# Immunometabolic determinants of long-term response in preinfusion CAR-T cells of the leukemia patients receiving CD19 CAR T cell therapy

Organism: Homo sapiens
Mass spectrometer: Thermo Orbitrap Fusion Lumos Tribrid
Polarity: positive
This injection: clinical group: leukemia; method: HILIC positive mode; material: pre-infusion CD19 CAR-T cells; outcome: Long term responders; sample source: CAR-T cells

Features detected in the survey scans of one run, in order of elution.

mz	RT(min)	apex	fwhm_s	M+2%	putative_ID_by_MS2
93.0214	0.35	1.7e6	5	-
83.0603	0.36	8.1e6	9	-	C4H7N2+
99.0552	0.36	7.6e6	7	-	C4H7N2O+
113.0709	0.36	7.6e6	9	-	C5H9N2O+
163.0978	0.36	5.1e6	5	-	C8H11N4+
140.0818	0.36	4.2e6	9	-	C6H10N3O+
122.0713	0.36	3.3e6	13	-
123.0792	0.36	3.0e6	4	-
95.0603	0.36	2.9e6	4	-	C5H7N2+
100.0630	0.36	1.3e6	2	-
98.0712	0.37	3.1e7	4	-	C4H8N3+
74.0965	0.38	1.4e7	4	-
81.0447	0.39	8.5e6	3	-	C4H5N2+
97.0760	0.39	6.1e6	27	-	C5H9N2+
137.0821	0.39	1.3e6	5	-	C6H9N4+
252.0197	0.42	8.6e6	21	-
125.1073	0.42	2.7e6	7	-	C7H13N2+
100.0756	0.42	2.0e6	8	-
93.0213	0.42	1.7e6	3	-
81.0447	0.44	9.3e6	8	-	C4H5N2+
125.1072	0.49	2.3e6	8	-	C7H13N2+
95.0603	0.51	2.1e6	5	-	C5H7N2+
111.0916	0.51	1.4e6	21	-	C6H11N2+
113.0709	0.54	8.4e6	8	-	C5H9N2O+
122.0964	0.55	9.3e6	5	-	C8H12N+
74.0964	0.56	1.9e7	3	-
83.0606	0.56	1.5e6	5	-
113.0709	0.58	7.4e6	2	-	C5H9N2O+
85.0760	0.59	2.2e7	14	-	C4H9N2+
83.0603	0.59	8.6e6	8	-
101.0709	0.59	4.8e6	44	-	C4H9N2O+
95.0603	0.59	2.4e6	3	-	C5H7N2+
100.0756	0.65	2.2e6	11	-
85.0760	0.66	1.1e7	3	-
110.0712	0.66	4.4e6	21	-	C5H8N3+
98.0713	0.67	2.7e7	5	-	C4H8N3+
113.0709	0.67	7.5e6	6	-	C5H9N2O+
126.1025	0.68	1.5e6	11	-
136.0617	0.69	3.7e6	11	-	C5H6N5+
210.9931	0.69	2.8e6	21	-
125.1072	0.69	2.6e6	11	-	C7H13N2+
207.0175	0.69	1.4e6	13	-
81.0447	0.71	7.8e6	2	1	C4H5N2+
98.0713	0.72	2.5e7	4	-	C4H8N3+
83.0603	0.72	7.6e6	4	-
113.0709	0.72	7.3e6	5	-	C5H9N2O+
99.0552	0.72	7.0e6	5	-
163.0978	0.72	4.6e6	2	-	C8H11N4+
122.0713	0.72	3.3e6	5	-
123.0792	0.72	2.7e6	3	23
95.0603	0.72	2.6e6	5	-	C5H7N2+
179.0928	0.72	1.4e6	3	-
81.0447	0.73	8.6e6	5	-	C4H5N2+
136.0617	0.78	3.3e6	6	-	C5H6N5+
122.0965	0.79	1.0e7	21	-	C8H12N+
125.1073	0.79	2.3e6	4	-	C7H13N2+
475.2972	0.79	1.6e6	3	-
621.3104	0.81	3.9e6	5	-	C33H51O7P2+
81.0447	0.82	6.3e6	3	-	C4H5N2+
95.0603	0.82	1.8e6	4	-	C5H7N2+
637.3053	0.84	3.7e7	4	7
654.3319	0.84	2.0e7	3	8
391.2844	0.84	8.8e6	6	4
531.2741	0.84	3.9e6	3	6
149.0234	0.84	3.5e6	6	-
81.0447	0.84	2.0e6	4	-	C4H5N2+
710.3941	0.84	1.4e6	4	-
136.0617	0.86	2.3e6	2	-	C5H6N5+
125.1072	0.87	2.1e6	6	-	C7H13N2+
399.2505	0.87	1.4e6	2	-
113.0708	0.88	4.8e6	4	-	C5H9N2O+
338.3418	0.89	3.7e7	4	3	FA 22:1 amide, C22H43NO [M+H]+
85.0760	0.89	1.9e7	22	-	C4H9N2+
226.1803	0.90	3.0e6	3	-	C13H24NO2+
244.1908	0.90	1.3e6	4	-
369.3515	0.91	3.2e6	4	-
352.3210	0.92	2.0e7	4	-
354.3367	0.92	6.5e6	3	-
430.3892	0.92	3.7e6	7	-	C25H52NO4+
458.4204	0.92	3.7e6	8	-	C27H56NO4+
81.0448	0.92	3.4e6	6	-	C4H5N2+
335.2946	0.92	2.6e6	5	-
401.3416	0.92	2.3e6	5	-
113.0708	0.93	7.6e6	2	-	C5H9N2O+
163.0978	0.93	4.7e6	10	-	C8H11N4+
125.0902	0.93	4.5e6	5	-
89.0597	0.93	4.3e6	6	-
341.3050	0.93	3.7e6	4	-
123.0792	0.93	3.2e6	8	-
95.0603	0.93	2.4e6	6	-	C5H7N2+
359.3157	0.93	2.2e6	3	-
228.1959	0.94	5.9e6	8	-	C13H26NO2+
331.2844	0.94	4.2e6	5	-
313.2739	0.95	1.1e7	3	-	C19H37O3+
242.2116	0.95	1.9e6	4	-
319.2997	0.95	1.9e6	3	-
355.2843	0.96	2.8e7	3	2	C21H39O4+
336.3262	0.96	1.4e7	3	-	C22H41NO [M+H]+
390.3214	0.96	6.4e6	3	-
373.2949	0.96	5.1e6	3	-
97.0760	0.96	3.8e6	3	-	C5H9N2+
370.3315	0.96	2.1e6	4	-
125.1072	0.96	2.0e6	6	-
416.3524	0.96	1.8e6	5	-
110.0712	0.97	2.8e6	5	-	C5H8N3+
415.2116	0.98	1.3e8	3	4
281.1384	0.98	5.3e6	3	-	C15H21O5+
135.0803	0.98	3.2e6	3	-
327.2531	0.98	3.1e6	4	-
91.0542	0.98	2.1e6	4	-
295.1179	0.98	1.4e6	3	-
107.0855	0.98	1.3e6	3	-
432.2380	0.99	3.9e7	3	4
240.1807	0.99	2.7e7	3	1	C10H22O5 [M+NH4]+
473.2644	0.99	4.1e6	3	-
223.1541	0.99	3.4e6	3	-
488.3006	0.99	2.1e6	3	-
437.1934	0.99	1.7e6	3	-
387.1801	1.00	1.2e7	2	-
404.2067	1.00	5.4e6	2	-	C22H30NO6+
202.1086	1.00	4.2e6	5	-
97.0760	1.00	4.2e6	2	-	C5H9N2+
161.0821	1.00	2.1e6	7	-
105.0698	1.00	1.6e6	2	-
179.0928	1.00	1.4e6	8	-
98.0712	1.01	2.5e7	8	-	C4H8N3+
387.1932	1.01	1.9e7	2	-
284.2068	1.01	1.1e7	2	-
81.0447	1.01	8.1e6	4	-	C4H5N2+
95.0603	1.01	2.3e6	4	-	C5H7N2+
74.0600	1.01	2.3e6	4	-
404.2200	1.01	2.2e6	2	-
760.5845	1.03	7.7e7	4	12	PC 34:1, C42H82NO8P [M+H]+
786.5998	1.03	4.0e7	3	17	C44H85NO8P+
758.5692	1.03	3.3e7	3	-	C42H81NO8P+
782.5690	1.03	3.2e7	2	-
784.5838	1.03	2.8e7	2	-
794.6053	1.03	6.6e6	2	-	C46H84NO7P [M+H]+
768.5895	1.03	6.0e6	2	22	PC O-36:4, C44H82NO7P [M+H]+
766.5741	1.03	5.5e6	2	-
730.5384	1.03	5.2e6	2	-	C40H77NO8P+
756.5536	1.03	4.8e6	3	-
780.5536	1.03	3.2e6	2	-
772.5847	1.03	3.0e6	2	-
184.0733	1.03	2.7e6	4	-
792.5894	1.03	2.4e6	2	-
577.5191	1.03	2.1e6	5	-
84.5090	1.03	2.0e6	2	-
774.5993	1.03	1.8e6	4	-
339.2894	1.03	1.7e6	3	-
178.2836	1.03	1.6e6	5	-
796.5832	1.03	1.4e6	4	-
744.5905	1.03	1.4e6	4	-
732.5537	1.04	3.3e7	4	16
746.5692	1.04	4.9e6	4	14
706.5378	1.04	4.9e6	4	-	C38H76NO8P [M+H]+
724.5276	1.04	2.3e6	4	-
746.6060	1.04	2.2e6	4	-
704.5225	1.04	2.1e6	3	-
718.5743	1.04	2.1e6	4	-
750.5429	1.04	1.8e6	4	-
768.5523	1.04	1.5e6	5	-
744.5532	1.04	1.4e6	4	-
650.4392	1.07	2.7e6	4	-	C33H65NO9P+
403.4257	1.07	1.7e6	4	-
304.2999	1.07	1.7e6	4	-
186.2216	1.09	3.3e7	14	-	Tributylamine, C12H27N [M+H]+
74.0600	1.09	2.7e7	8	-
75.0439	1.09	3.7e6	4	-
142.1589	1.09	3.1e6	6	-
214.2528	1.09	1.4e6	7	-
202.2164	1.10	2.5e8	5	-
316.3211	1.10	2.2e6	7	-	C19H42NO2+
473.2646	1.10	1.9e6	5	-
113.0708	1.11	4.4e7	2	-	C5H9N2O+
98.0711	1.11	1.7e7	2	-	C4H8N3+
178.2842	1.11	4.7e6	2	-
130.1588	1.11	4.6e6	3	-
81.0446	1.11	3.0e6	4	-	C4H5N2+
85.0759	1.12	1.1e7	2	-
136.0617	1.13	7.2e6	14	-	C5H6N5+
701.5591	1.13	1.6e6	9	-
131.1178	1.13	1.3e6	12	-
703.5747	1.14	1.1e7	7	12
130.1589	1.14	1.0e7	2	-
125.1072	1.14	3.2e6	8	-	C7H13N2+
288.2898	1.14	2.9e6	6	-
83.0602	1.14	2.0e6	5	-
193.0018	1.14	1.3e6	7	-
113.1072	1.14	1.4e6	8	-
122.0963	1.15	2.7e6	7	-	C8H12N+
74.0963	1.17	4.3e7	8	-
98.0712	1.17	1.8e7	2	-	C4H8N3+
75.0440	1.17	3.5e6	5	-
81.0445	1.17	3.0e6	3	-	C4H5N2+
524.3712	1.17	2.6e6	5	-	LPC 18:0, C26H54NO7P [M+H]+
97.0759	1.17	2.6e6	3	-	C5H9N2+
138.0912	1.17	1.5e6	6	-
74.0601	1.18	2.0e7	5	-
202.1085	1.18	4.0e6	6	-
